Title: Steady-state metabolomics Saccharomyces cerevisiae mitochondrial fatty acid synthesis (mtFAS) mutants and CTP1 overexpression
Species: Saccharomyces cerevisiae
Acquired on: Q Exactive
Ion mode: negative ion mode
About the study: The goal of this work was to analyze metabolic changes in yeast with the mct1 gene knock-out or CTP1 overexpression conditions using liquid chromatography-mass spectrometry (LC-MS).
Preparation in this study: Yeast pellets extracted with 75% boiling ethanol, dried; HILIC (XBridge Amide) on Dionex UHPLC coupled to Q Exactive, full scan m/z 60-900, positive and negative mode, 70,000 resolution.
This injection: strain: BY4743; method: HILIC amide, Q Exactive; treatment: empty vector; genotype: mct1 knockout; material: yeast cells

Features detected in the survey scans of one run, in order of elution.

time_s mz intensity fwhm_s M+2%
454 130.091 3.2e6 1 -
454 98.025 3.1e6 1 -
454 134.865 2.9e6 2 -
454 187.073 2.6e6 2 -
454 135.895 2.5e6 2 -
454 175.061 2.4e6 1 -
455 106.041 7.7e6 2 -
457 164.072 9.9e6 2 -
457 279.060 3.2e6 2 -
458 134.895 1.8e7 3 -
458 209.950 9.9e6 2 -
458 136.892 5.3e6 3 -
458 115.921 3.5e6 1 -
458 228.960 3.4e6 2 -
458 367.105 3.2e6 2 -
459 116.929 3.0e6 1 -
459 199.038 3.0e6 1 -
459 203.083 4.7e6 1 -
459 279.060 3.2e6 1 -
461 106.041 1.0e7 1 1
461 90.010 2.5e6 1 -
461 164.072 5.7e6 1 -
461 203.083 5.7e6 1 -
461 279.060 3.2e6 1 -
462 148.044 1.7e7 1 4
462 130.088 1.2e7 3 -
462 227.961 1.8e7 2 -
462 128.038 1.2e7 2 5
462 134.895 1.1e7 2 -
462 129.039 7.3e6 1 -
462 209.950 3.7e6 2 -
462 136.892 3.6e6 2 -
462 308.099 3.1e6 2 -
465 227.961 1.8e7 1 -
465 134.895 1.3e7 1 -
465 209.950 4.8e6 1 -
465 136.892 4.1e6 2 -
465 116.929 2.6e6 2 -
466 203.083 4.8e6 2 -
466 180.067 3.2e6 1 -
466 199.038 3.0e6 3 -
466 279.060 2.5e6 2 -
467 106.041 5.0e6 2 -
468 148.044 5.9e6 1 -
469 164.072 4.5e6 2 -
469 199.038 4.1e6 2 -
469 116.929 2.9e6 2 -
469 134.895 5.6e6 2 -
470 148.044 4.4e6 1 -
471 128.036 1.6e7 1 -
471 130.088 1.2e7 2 -
471 106.042 2.6e6 2 -
471 292.140 2.7e6 3 -
471 148.044 2.6e6 1 -
471 164.072 7.0e6 2 -
471 203.083 4.7e6 1 -
471 163.040 4.6e6 1 -
471 399.096 4.4e6 1 5
471 383.123 2.8e6 1 -
473 134.895 4.0e6 2 -
473 128.036 1.2e7 3 -
473 164.072 8.4e6 3 -
473 199.038 5.3e6 2 -
473 163.040 4.3e6 2 -
474 399.096 3.6e6 2 7
474 236.093 3.4e6 2 -
474 292.140 1.1e7 2 -
474 202.109 7.2e6 2 -
474 326.124 5.0e6 2 -
474 111.020 3.8e6 2 -
474 116.929 3.7e6 3 -
474 132.868 3.2e6 2 -
474 148.044 3.0e6 2 -
474 249.981 2.4e6 1 -
475 117.075 3.4e6 2 -
476 106.041 8.4e6 1 -
477 199.038 3.4e6 2 -
477 116.929 3.0e6 2 -
477 164.072 1.5e7 2 -
477 163.040 1.3e7 2 -
477 399.096 1.1e7 2 -
477 292.140 1.1e7 1 -
477 202.109 9.7e6 2 -
477 383.122 7.9e6 2 -
477 128.036 7.2e6 2 11
477 203.083 5.8e6 2 -
477 196.062 4.6e6 2 -
477 326.124 4.4e6 1 -
477 236.093 3.7e6 2 -
477 111.020 3.6e6 3 -
477 101.025 2.9e6 3 -
477 417.060 2.6e6 2 44
477 208.062 2.6e6 2 -
477 365.135 2.5e6 1 -
478 119.051 1.4e7 1 -
479 163.040 8.2e6 1 -
479 116.929 7.5e6 1 -
479 236.093 6.0e6 1 -
479 249.981 5.5e6 1 -
479 134.895 4.6e6 3 -
479 279.992 4.2e6 1 -
479 365.135 2.8e6 1 -
479 111.020 7.9e6 3 -
479 128.036 6.4e6 1 -
479 132.868 5.3e6 3 -
479 172.098 3.2e6 3 -
479 134.865 3.1e6 3 -
479 148.044 2.6e6 1 -
480 106.041 3.8e6 1 -
480 163.040 1.0e7 1 -
480 116.929 5.9e6 2 -
480 101.025 5.5e6 3 -
480 196.062 5.2e6 4 -
480 119.051 3.6e6 2 -
480 93.035 2.6e6 1 -
481 326.124 1.2e7 1 -
481 399.096 7.1e6 1 -
481 236.093 7.0e6 1 -
481 392.065 6.9e6 1 -
481 585.288 6.8e6 1 -
481 244.119 6.7e6 1 -
481 203.083 6.5e6 2 -
481 312.054 6.1e6 1 -
481 383.059 4.8e6 1 -
481 383.123 4.4e6 1 -
481 365.135 4.2e6 1 -
481 267.146 4.1e6 1 -
481 214.109 4.0e6 1 -
481 217.991 3.8e6 1 -
481 428.131 2.8e6 1 -
481 417.060 2.6e6 1 -
481 117.075 9.7e6 2 -
481 355.136 8.2e6 1 -
481 196.073 5.7e6 3 -
481 175.061 4.5e6 2 -
481 187.072 3.2e6 3 -
481 148.044 2.8e6 1 -
481 232.119 2.6e6 1 -
481 98.025 2.6e6 1 -
481 236.002 2.5e6 2 -
481 287.052 2.4e6 1 -
481 161.046 2.4e6 2 -
482 106.041 4.2e6 1 -
482 116.929 7.3e6 2 -
482 392.065 6.5e6 2 -
482 132.868 5.4e6 2 -
482 236.093 4.8e6 2 -
482 217.991 2.7e6 1 -
482 134.865 2.7e6 2 -
483 164.072 1.7e7 1 -
483 163.040 9.7e6 1 -
483 326.124 6.2e6 2 -
483 399.096 5.5e6 1 5
483 203.083 4.6e6 1 -
483 383.122 4.0e6 1 -
483 267.146 3.4e6 1 -
483 383.059 2.6e6 1 -
484 119.051 7.8e6 2 -
484 355.136 8.7e6 2 -
484 175.061 6.5e6 1 -
484 111.020 5.3e6 3 -
484 187.073 4.7e6 5 -
484 134.895 3.2e6 1 -
484 215.033 2.9e6 1 -
484 278.981 2.4e6 2 -
485 106.041 1.2e7 1 -
485 83.025 4.9e6 1 -
485 109.041 3.2e6 2 -
486 392.065 9.8e6 2 -
486 642.206 6.7e6 3 -
486 355.136 5.8e6 1 -
486 121.030 4.5e6 4 -
486 106.041 1.5e7 1 -
486 83.025 3.4e6 2 -
486 90.010 2.4e6 2 -
486 91.030 2.4e6 2 -
487 101.025 1.4e7 1 -
487 89.025 8.6e6 1 -
487 175.061 7.5e6 2 -
487 113.025 7.1e6 1 -
487 71.014 6.3e6 1 -
487 179.056 5.8e6 1 -
487 161.046 3.9e6 1 -
487 111.020 3.8e6 1 -
487 143.035 3.3e6 1 -
487 144.067 2.5e6 2 -
487 119.035 2.5e6 1 -
487 131.091 1.5e7 1 -
487 244.119 1.3e7 2 -
487 293.144 1.1e7 2 -
487 399.100 1.0e7 2 -
487 214.109 8.3e6 2 -
487 172.098 6.9e6 3 -
487 383.059 6.1e6 2 -
487 360.130 6.1e6 2 -
487 232.119 4.8e6 2 -
487 274.130 4.3e6 2 -
487 607.270 2.7e6 2 -
487 122.036 2.4e6 4 -
488 121.030 3.6e6 6 -
489 296.135 1.2e7 2 -
489 111.020 3.6e6 2 -
489 149.046 2.9e6 2 -
489 143.035 1.1e7 1 -
489 85.030 7.7e6 1 -
489 87.009 7.2e6 1 -
489 131.035 4.5e6 1 -
489 95.014 3.0e6 1 -
489 75.009 2.9e6 2 -
489 72.993 2.6e6 2 -
489 99.009 2.5e6 2 -
490 135.030 1.9e7 1 -
490 161.046 1.7e7 2 -
490 119.035 1.4e7 2 -
490 175.061 1.3e7 2 -
490 164.072 1.3e7 3 -
490 217.030 8.9e6 2 -
490 173.057 8.1e6 1 -
490 138.056 5.8e6 3 -
490 155.047 5.2e6 2 -
490 73.029 4.6e6 1 -
490 193.035 4.3e6 4 -
490 355.136 4.1e6 3 -
490 117.929 4.0e6 2 -
490 195.006 3.5e6 1 -
490 155.010 3.3e6 2 -
490 94.981 2.4e6 2 -
490 282.065 1.8e7 2 4
490 172.098 1.7e7 2 -
490 399.100 1.7e7 2 -
490 232.119 1.5e7 2 -
490 171.041 1.2e7 3 -
490 226.109 1.2e7 2 -
490 190.055 1.2e7 2 3
490 360.130 1.0e7 1 -
490 274.130 9.9e6 2 -
490 392.065 9.5e6 1 -
490 220.065 9.3e6 2 -
490 312.054 8.7e6 1 -
490 305.045 6.9e6 3 -
490 248.078 6.1e6 2 -
490 278.981 5.8e6 2 -
490 408.097 5.4e6 2 -
490 326.124 4.5e6 2 -
490 236.093 4.1e6 2 -
490 339.069 4.0e6 2 -
490 233.078 3.9e6 2 -
490 188.093 3.7e6 4 -
490 131.095 3.7e6 2 -
490 186.077 3.7e6 2 -
490 335.092 3.4e6 2 -
490 154.062 3.1e6 2 -
490 301.104 2.8e6 2 -
490 158.046 2.7e6 3 -
490 267.146 2.7e6 2 -
490 264.055 2.5e6 2 -
490 216.088 2.5e6 3 -
490 353.102 2.5e6 2 -
490 642.206 1.5e7 2 14
490 641.208 9.6e6 2 -
490 390.080 7.0e6 2 -
490 480.189 6.5e6 2 -
490 365.135 5.3e6 2 -
490 367.105 4.9e6 2 -
490 603.244 4.9e6 2 -
490 650.200 4.0e6 2 -
490 429.199 3.7e6 2 -
490 305.081 3.5e6 2 -
490 557.203 3.2e6 2 -
490 593.274 3.1e6 2 -
490 203.083 3.1e6 2 -
490 381.131 3.1e6 2 -
490 115.077 3.0e6 2 -
490 435.199 2.8e6 2 -
490 402.073 2.7e6 2 -
490 646.202 2.7e6 2 -
491 71.014 1.5e7 1 -
491 106.042 7.1e6 2 -
491 158.082 3.9e6 3 -
491 110.098 2.7e6 2 -
491 148.044 1.7e7 2 -
491 130.083 5.1e6 3 -
491 192.034 3.3e6 3 -
491 278.124 3.2e6 2 -
491 224.006 3.0e6 3 -
491 120.013 2.8e6 3 -
491 245.093 2.4e6 2 -
492 106.041 5.6e6 1 -
492 90.010 3.4e6 1 -
492 120.057 2.5e6 2 -
492 134.036 2.4e6 1 -
493 116.929 1.3e7 2 -
493 106.041 1.0e7 1 -
493 129.020 6.4e6 2 -
493 99.009 5.8e6 2 -
493 72.993 5.4e6 2 -
493 125.025 4.7e6 2 -
493 103.004 4.4e6 2 -
493 83.025 3.5e6 1 -
493 117.020 3.4e6 2 -
493 111.020 3.3e6 2 -
493 115.004 3.0e6 1 -
493 98.025 2.9e6 1 -
493 105.020 2.9e6 2 -
493 109.041 2.6e6 1 -
493 97.030 2.4e6 2 -
493 134.036 2.4e6 2 -
493 244.119 1.8e7 2 -
493 638.200 1.3e7 1 -
493 214.109 1.2e7 2 -
493 172.098 1.1e7 2 -
493 164.072 9.5e6 1 -
493 282.065 9.1e6 2 -
493 158.082 7.9e6 1 10
493 241.012 7.6e6 2 -
493 196.073 7.1e6 2 -
493 171.041 6.6e6 2 15
493 226.109 6.5e6 2 -
493 585.288 6.2e6 2 -
493 399.100 4.7e6 2 -
493 656.156 3.0e6 1 -
493 203.083 2.9e6 1 -
493 188.093 2.8e6 2 -
493 367.105 2.7e6 2 -
493 222.077 2.7e6 1 -
493 165.041 2.6e6 2 -
493 192.034 2.6e6 2 -
493 424.032 2.5e6 1 -
493 215.033 1.9e7 1 33
493 131.035 1.3e7 2 -
493 360.130 1.2e7 2 -
493 193.035 1.2e7 2 -
493 232.119 1.1e7 2 -
493 296.135 9.9e6 1 -
493 95.014 9.8e6 2 -
493 278.124 7.5e6 2 -
493 73.029 7.0e6 1 -
493 195.051 6.8e6 2 -
493 274.130 6.2e6 2 -
493 135.030 5.7e6 2 -
493 262.075 4.9e6 2 -
493 75.009 4.5e6 2 -
493 83.014 4.4e6 1 -
493 219.099 4.2e6 2 -
493 191.020 3.3e6 2 -
493 342.119 3.3e6 2 -
493 163.025 3.1e6 2 -
493 236.093 2.9e6 2 -
493 326.124 2.8e6 2 -
493 278.981 2.5e6 2 -
494 90.010 4.0e6 1 -
494 177.041 3.6e6 2 -
494 223.046 2.5e6 2 -
495 71.014 1.5e7 1 -
495 106.041 4.5e6 1 -
496 95.014 1.4e7 1 -
496 215.033 1.2e7 1 -
496 99.009 7.2e6 1 -
496 72.993 6.9e6 1 -
496 83.014 5.7e6 1 -
496 75.009 5.5e6 1 -
496 102.028 4.3e6 1 -
496 217.030 4.3e6 1 -
496 101.027 4.1e6 1 -
496 83.025 4.0e6 1 -
496 135.030 3.9e6 1 -
496 115.004 3.9e6 1 -
496 117.020 3.7e6 1 -
496 105.020 3.4e6 1 -
496 109.041 3.3e6 1 -
496 107.037 2.9e6 2 -
496 72.017 2.9e6 1 -
497 195.051 1.7e7 3 -
497 158.082 1.7e7 1 7
497 116.929 1.7e7 1 -
497 172.098 1.4e7 1 -
497 219.099 1.4e7 2 -
497 278.124 1.3e7 1 -
497 232.119 8.2e6 1 -
497 274.130 6.0e6 1 -
497 150.040 5.4e6 1 -
497 282.065 3.4e6 1 -
497 175.073 3.3e6 2 -
497 131.046 3.0e6 1 -
497 188.093 2.5e6 2 -
497 642.206 2.5e6 1 -
497 355.088 2.4e6 3 -
497 360.130 1.9e7 2 -
497 244.119 1.8e7 1 -
497 214.109 1.6e7 1 -
497 262.075 1.5e7 1 6
497 367.105 1.2e7 1 -
497 342.119 1.0e7 1 -
497 226.109 9.3e6 1 -
497 190.054 8.8e6 1 -
497 173.093 8.3e6 1 -
497 232.065 8.1e6 1 -
497 222.077 7.8e6 1 -
497 638.199 7.2e6 1 -
497 253.131 6.8e6 1 -
